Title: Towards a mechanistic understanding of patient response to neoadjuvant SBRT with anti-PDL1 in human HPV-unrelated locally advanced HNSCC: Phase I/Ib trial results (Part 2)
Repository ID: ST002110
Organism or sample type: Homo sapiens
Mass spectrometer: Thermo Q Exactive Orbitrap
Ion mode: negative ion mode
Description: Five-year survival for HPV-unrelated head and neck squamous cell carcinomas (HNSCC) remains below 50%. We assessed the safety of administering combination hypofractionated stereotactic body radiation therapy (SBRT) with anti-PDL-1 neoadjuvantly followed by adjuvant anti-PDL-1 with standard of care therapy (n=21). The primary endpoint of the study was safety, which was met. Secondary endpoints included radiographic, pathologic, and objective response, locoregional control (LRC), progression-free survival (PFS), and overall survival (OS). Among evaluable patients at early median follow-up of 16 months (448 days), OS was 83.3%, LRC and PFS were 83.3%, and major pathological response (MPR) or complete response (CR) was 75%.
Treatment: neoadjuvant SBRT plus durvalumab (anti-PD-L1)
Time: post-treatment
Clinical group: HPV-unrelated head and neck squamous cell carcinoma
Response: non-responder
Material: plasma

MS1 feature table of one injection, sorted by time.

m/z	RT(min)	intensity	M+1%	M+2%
214.948	1.67	6.0e3	-	-
143.034	1.67	5.1e3	-	-
126.943	1.67	4.3e3	-	-
91.029	1.67	1.7e5	-	-
74.023	1.67	1.5e5	-	-
108.019	1.67	8.2e4	-	-
100.003	1.67	6.8e4	-	-
114.018	1.67	5.9e4	-	-
116.034	1.67	5.4e4	-	-
88.002	1.67	5.1e4	-	-
102.018	1.67	4.4e4	-	-
129.029	1.67	4.0e4	-	-
142.974	1.67	3.5e4	-	-
73.039	1.67	3.0e4	-	-
143.045	1.67	2.1e4	-	-
130.956	1.67	1.7e4	-	-
117.029	1.67	1.7e4	-	-
69.016	1.67	1.6e4	-	-
118.965	1.67	1.6e4	-	-
163.951	1.67	1.6e4	-	-
128.045	1.67	1.2e4	-	-
171.001	1.67	1.0e4	-	-
201.025	1.67	9.0e3	-	-
226.965	1.67	7.8e3	-	-
147.920	1.67	7.7e3	-	-
108.900	1.67	7.7e3	-	-
125.054	1.67	7.6e3	-	-
144.040	1.67	7.6e3	-	-
159.040	1.67	6.5e3	-	-
196.946	1.67	6.4e3	-	-
232.921	1.67	6.3e3	-	-
130.013	1.67	5.5e3	-	-
105.029	1.67	5.5e3	-	-
144.953	1.67	5.4e3	-	-
261.914	1.67	5.4e3	-	-
123.979	1.67	5.4e3	-	-
154.086	1.67	5.4e3	-	-
111.038	1.67	4.5e3	-	-
84.008	1.68	9.3e4	-	-
172.993	1.68	5.6e4	-	-
96.019	1.68	1.9e4	-	-
118.929	1.68	1.5e4	-	-
177.967	1.68	1.4e4	-	-
200.836	1.68	1.2e4	-	-
78.917	1.68	1.2e4	-	-
168.040	1.68	1.1e4	-	-
132.980	1.68	7.6e3	-	-
125.023	1.68	7.4e3	-	-
248.960	1.68	6.2e3	-	-
256.959	1.68	6.0e3	-	-
232.975	1.68	5.5e3	-	-
207.945	1.68	5.4e3	-	-
266.834	1.68	5.0e3	-	-
385.957	1.68	4.5e3	-	-
146.960	1.69	1.0e5	-	-
198.839	1.69	6.8e4	-	-
90.018	1.69	3.5e4	-	-
174.889	1.69	3.0e4	-	-
73.015	1.69	1.5e4	-	-
194.923	1.69	9.9e3	-	-
210.900	1.69	9.0e3	-	-
87.027	1.69	7.4e3	-	-
174.969	1.69	5.7e3	-	-
221.946	1.69	5.3e3	-	-
150.001	1.69	5.0e3	-	-
141.029	1.70	3.1e4	-	-
117.018	1.70	2.5e4	-	-
175.958	1.70	1.4e4	-	-
126.018	1.70	1.3e4	-	-
182.056	1.70	1.1e4	-	-
156.040	1.70	1.1e4	-	-
174.991	1.70	1.0e4	-	-
131.045	1.70	1.0e4	-	-
218.959	1.70	9.4e3	-	-
142.995	1.70	8.9e3	-	-
184.915	1.70	7.2e3	-	-
76.011	1.70	5.3e3	-	-
135.038	1.70	4.8e3	-	-
91.930	1.71	1.4e4	-	-
194.056	1.71	8.1e3	-	-
119.945	1.71	7.5e3	-	-
123.008	1.71	6.9e3	-	-
129.974	1.71	6.5e3	-	-
68.994	1.71	5.5e3	-	-
130.086	1.72	2.6e4	-	-
115.919	1.72	1.3e5	-	-
107.024	1.72	1.2e5	-	-
131.070	1.72	6.3e4	-	-
164.071	1.72	6.0e4	-	-
140.045	1.72	5.4e4	-	-
137.034	1.72	5.0e4	-	-
139.050	1.72	4.5e4	-	-
101.034	1.72	4.3e4	-	-
152.045	1.72	3.4e4	-	-
110.023	1.72	3.0e4	-	-
126.030	1.72	2.5e4	-	-
112.039	1.72	2.5e4	-	-
112.998	1.72	1.6e4	-	-
137.023	1.73	1.7e5	-	-
129.054	1.73	1.7e5	-	-
407.172	1.73	1.7e5	-	-
204.066	1.73	1.7e5	-	-
174.055	1.73	1.7e5	-	-
116.049	1.73	1.6e5	-	-
125.034	1.73	1.0e5	-	-
243.123	1.73	8.2e4	-	-
245.139	1.73	6.0e4	-	-
100.039	1.73	4.8e4	-	-
87.018	1.73	4.5e4	-	-
98.034	1.73	4.5e4	-	-
118.925	1.73	4.2e4	-	-
229.108	1.73	3.8e4	-	-
94.028	1.73	3.3e4	-	-
163.039	1.73	2.9e4	-	-
166.061	1.73	2.6e4	-	-
231.937	1.73	2.5e4	-	-
127.013	1.73	2.4e4	-	-
259.118	1.73	1.8e4	-	-
157.122	1.74	1.6e5	9	-
259.155	1.74	1.3e5	-	-
213.997	1.74	1.2e5	-	-
100.932	1.74	1.2e5	-	-
232.059	1.74	1.1e5	-	-
218.996	1.74	1.1e5	-	-
145.086	1.74	8.5e4	-	-
144.922	1.74	8.1e4	-	-
101.059	1.74	7.9e4	-	-
72.008	1.74	7.9e4	-	-
189.112	1.74	7.5e4	-	-
176.071	1.74	7.4e4	-	-
185.081	1.74	7.1e4	-	-
261.134	1.74	6.7e4	-	-
114.933	1.74	6.6e4	-	-
160.934	1.74	6.3e4	-	-
96.959	1.74	5.3e4	-	-
165.055	1.74	4.9e4	-	-
73.028	1.74	4.9e4	-	-
226.067	1.74	4.5e4	-	-
227.092	1.74	4.5e4	-	-
405.155	1.74	3.9e4	-	-
242.139	1.74	3.8e4	-	-
273.134	1.74	3.6e4	-	-
179.056	1.74	3.5e4	-	-
283.118	1.74	3.5e4	-	-
269.139	1.74	3.4e4	-	-
92.973	1.74	2.9e4	-	-
287.150	1.74	2.8e4	-	-
217.144	1.74	2.7e4	-	-
122.023	1.74	2.6e4	-	-
125.096	1.74	2.4e4	-	-
285.134	1.74	2.4e4	-	-
175.097	1.74	2.0e4	-	-
136.039	1.74	2.0e4	-	-
141.054	1.74	1.9e4	-	-
329.160	1.74	1.8e4	-	-
299.150	1.74	1.7e4	-	-
167.070	1.74	1.6e4	-	-
202.073	1.74	1.5e4	-	-
193.072	1.74	1.4e4	-	-
117.927	1.74	1.7e5	9	-
262.620	1.74	1.6e5	-	-
541.266	1.74	1.5e5	33	-
213.113	1.74	1.4e5	-	-
69.008	1.74	1.3e5	-	-
123.055	1.74	1.1e5	-	-
624.338	1.74	1.1e5	-	-
143.107	1.74	1.0e5	-	-
199.097	1.74	1.0e5	-	-
258.171	1.74	8.8e4	-	-
375.144	1.74	7.4e4	-	-
183.102	1.74	7.3e4	-	-
153.091	1.74	7.3e4	-	-
525.270	1.74	6.6e4	-	-
248.973	1.74	6.5e4	-	-
171.047	1.74	6.0e4	-	-
87.044	1.74	5.7e4	-	-
197.081	1.74	5.6e4	-	-
171.138	1.74	5.4e4	-	-
357.141	1.74	4.8e4	-	-
182.009	1.74	4.2e4	-	-
151.050	1.74	3.9e4	-	-
241.108	1.74	3.9e4	-	-
123.044	1.74	3.8e4	-	-
346.993	1.74	3.8e4	-	-
197.118	1.74	3.0e4	-	-
217.107	1.74	2.9e4	-	-
99.007	1.74	2.9e4	-	-
181.086	1.74	2.4e4	-	-
127.039	1.74	2.3e4	-	-
301.165	1.74	2.0e4	-	-
294.812	1.74	1.8e4	-	-
112.014	1.74	1.6e4	-	-
89.013	1.74	1.6e4	-	-
528.263	1.75	1.6e5	-	-
385.169	1.75	1.2e5	-	-
288.619	1.75	1.1e5	-	-
255.233	1.75	7.9e4	-	-
341.169	1.75	5.4e4	-	-
371.157	1.75	4.4e4	-	-
217.017	1.75	2.8e4	-	-
439.160	1.75	2.5e4	-	-
99.044	1.75	2.4e4	-	-
317.161	1.75	2.1e4	-	-
79.029	1.75	1.9e4	-	-
96.044	1.75	1.3e4	-	-
149.060	1.75	8.6e4	-	-
181.054	1.75	4.7e4	-	-
209.095	1.75	4.5e4	-	-
168.102	1.75	4.1e4	-	-
162.019	1.75	2.9e4	-	-
192.082	1.76	1.6e5	12	-
221.094	1.76	1.6e5	-	-
200.128	1.76	1.4e5	-	-
130.065	1.76	1.1e5	-	-
337.142	1.76	9.3e4	-	-
415.197	1.76	8.8e4	-	-
387.185	1.76	5.1e4	-	-
940.837	1.76	4.3e4	-	-
336.159	1.76	3.4e4	-	-
127.075	1.76	2.9e4	-	-
227.201	1.76	2.1e4	-	-
111.055	1.76	1.8e4	-	-
207.926	1.76	1.6e4	-	-
383.153	1.77	1.6e5	-	-
331.176	1.77	1.4e5	-	-
512.269	1.77	1.3e5	43	-
271.155	1.77	7.8e4	-	-
389.161	1.77	3.9e4	-	-
241.057	1.77	3.5e4	-	-
295.131	1.77	3.0e4	-	-
855.306	1.77	3.0e4	-	-
287.063	1.77	2.1e4	-	-
391.176	1.77	1.7e5	22	-
158.977	1.77	1.7e5	12	31
231.123	1.77	1.3e5	-	-
164.926	1.77	1.1e5	-	-
312.128	1.77	9.8e4	-	-
217.003	1.77	8.7e4	-	-
172.993	1.77	8.2e4	-	-
328.162	1.77	8.1e4	-	-
242.943	1.77	5.0e4	-	-
199.090	1.77	3.8e4	-	-
166.923	1.77	3.4e4	-	-
178.948	1.77	3.4e4	-	-
411.185	1.77	2.7e4	-	-
178.942	1.77	2.2e4	-	-
118.965	1.77	2.1e4	-	-
239.128	1.77	2.0e4	-	-
161.063	1.77	1.9e4	-	-
148.949	1.77	1.3e4	-	-
465.249	1.78	7.6e4	-	-
627.375	1.78	5.7e4	-	-
190.928	1.78	4.9e4	-	-
195.065	1.78	4.6e4	-	-
130.982	1.78	3.4e4	-	-
204.943	1.78	2.6e4	-	-
231.160	1.78	2.3e4	-	-
201.113	1.79	1.7e5	-	-
229.017	1.79	9.0e4	-	-
321.147	1.79	6.9e4	-	-
353.032	1.79	5.0e4	-	-
157.068	1.79	5.0e4	-	-
567.317	1.79	5.0e4	-	-
179.071	1.79	4.8e4	-	-
307.029	1.79	4.8e4	-	-
146.938	1.79	4.6e4	-	-
149.936	1.79	3.8e4	-	-
497.276	1.79	3.6e4	-	-
160.953	1.79	3.4e4	-	-
397.169	1.79	3.1e4	-	-
237.077	1.79	3.1e4	-	-
90.932	1.79	2.5e4	-	-
139.075	1.79	2.2e4	-	-
218.959	1.79	2.1e4	-	-
163.952	1.79	2.0e4	-	-
127.112	1.79	1.8e4	-	-
207.941	1.79	1.7e4	-	-
290.028	1.79	1.6e4	-	-
144.998	1.79	1.6e4	-	-
235.973	1.79	1.3e4	-	-
232.975	1.79	1.1e4	-	-
115.919	1.80	1.7e5	-	-
345.050	1.80	1.4e5	-	-
144.922	1.80	1.2e5	-	-
493.244	1.80	1.1e5	-	-
82.040	1.80	1.1e5	-	-
141.091	1.80	6.8e4	-	-
300.044	1.80	6.6e4	-	-
99.924	1.80	6.6e4	-	-
301.096	1.80	5.5e4	-	-
93.000	1.80	5.2e4	-	-
301.041	1.80	4.6e4	-	-
146.922	1.80	3.8e4	-	-
193.926	1.80	3.6e4	-	-
160.938	1.80	3.1e4	-	-
192.928	1.80	2.9e4	-	-
273.171	1.80	2.9e4	-	-
339.002	1.80	2.8e4	-	-
104.952	1.80	2.6e4	-	-
283.155	1.80	2.5e4	-	-
76.968	1.80	2.4e4	-	-
341.003	1.80	2.4e4	-	-
307.053	1.80	2.1e4	-	-
234.976	1.80	2.0e4	-	-
180.972	1.80	1.8e4	-	-
261.025	1.80	1.8e4	-	-
177.967	1.80	1.8e4	-	-
194.924	1.80	1.8e4	-	-
355.028	1.80	1.7e4	-	-
343.212	1.80	1.4e4	-	-
323.163	1.80	1.4e4	-	-
221.957	1.80	1.4e4	-	-
148.918	1.80	1.4e4	-	-
162.933	1.80	1.4e4	-	-
222.066	1.80	1.3e4	-	-
94.924	1.80	1.3e4	-	-
169.122	1.80	1.3e4	-	-
130.956	1.80	1.3e4	-	-
363.061	1.80	7.9e4	-	-
209.085	1.80	4.2e4	-	-
276.054	1.80	3.5e4	-	-
342.000	1.80	2.8e4	-	-
223.101	1.80	2.7e4	-	-
302.073	1.80	2.0e4	-	-
288.084	1.80	1.9e4	-	-
301.103	1.80	1.6e4	-	-
278.051	1.80	1.4e4	-	-
255.088	1.80	1.4e4	-	-
125.054	1.80	1.1e4	-	-
347.046	1.80	1.1e4	-	-
505.208	1.81	8.6e4	-	-
435.146	1.81	7.6e4	-	-
269.628	1.81	5.5e4	-	-
443.141	1.81	4.5e4	-	-
377.022	1.81	4.1e4	-	-
277.051	1.82	1.8e5	-	-
427.216	1.82	6.9e4	-	-
399.919	1.82	5.6e4	-	-
401.916	1.82	5.6e4	-	-
153.867	1.82	4.9e4	-	-
363.943	1.82	4.3e4	-	-
343.140	1.82	3.7e4	-	-
365.939	1.82	3.2e4	-	-
297.134	1.82	2.6e4	-	-
297.065	1.82	2.5e4	-	-
255.822	1.82	2.4e4	-	-
236.979	1.82	2.3e4	-	-
359.171	1.82	1.9e4	-	-
257.819	1.82	1.8e4	-	-
347.162	1.82	1.7e4	-	-
403.913	1.82	1.6e4	-	-
307.065	1.82	1.1e4	-	-
84.989	1.82	9.5e3	-	-
221.067	1.82	1.4e5	-	-
136.890	1.82	1.0e5	-	-
149.060	1.82	8.7e4	-	-
227.128	1.82	8.7e4	16	-
287.087	1.82	7.0e4	-	-
267.073	1.82	6.7e4	-	-
135.044	1.82	5.6e4	-	-
183.138	1.82	4.2e4	-	-
590.346	1.82	4.1e4	-	-
135.894	1.82	3.8e4	-	-
211.097	1.82	3.8e4	-	-
155.865	1.82	3.1e4	-	-
237.113	1.82	2.6e4	-	-
171.946	1.82	2.6e4	-	-
295.155	1.82	2.3e4	-	-
265.093	1.82	2.3e4	-	-
165.091	1.82	2.1e4	-	-
346.050	1.82	2.0e4	-	-
92.926	1.82	1.9e4	-	-
193.086	1.82	1.8e4	-	-
152.967	1.82	1.7e4	-	-
251.113	1.82	1.6e4	-	-
169.833	1.82	1.5e4	-	-
123.901	1.82	1.4e4	-	-
159.938	1.82	1.3e4	-	-
135.970	1.82	1.2e4	-	-
118.931	1.82	1.1e4	-	-
302.197	1.82	1.0e4	-	-
167.836	1.82	1.0e4	-	-
146.024	1.83	1.4e5	8	-
195.102	1.83	1.2e5	-	-
199.133	1.83	1.0e5	-	-
261.074	1.83	2.6e4	-	-
167.107	1.83	1.9e4	-	-
611.380	1.83	1.6e4	-	-
113.059	1.83	1.3e4	-	-
137.891	1.83	1.3e4	-	-
481.280	1.84	9.5e4	-	-
151.039	1.84	3.9e4	-	-
215.128	1.85	1.6e5	-	-
395.190	1.85	1.6e5	-	-
290.197	1.86	1.1e5	-	-
272.187	1.86	3.9e4	-	-
168.102	1.86	1.5e4	-	-
187.133	1.86	9.8e4	-	-
435.202	1.86	9.1e4	-	-
555.350	1.86	4.3e4	-	-
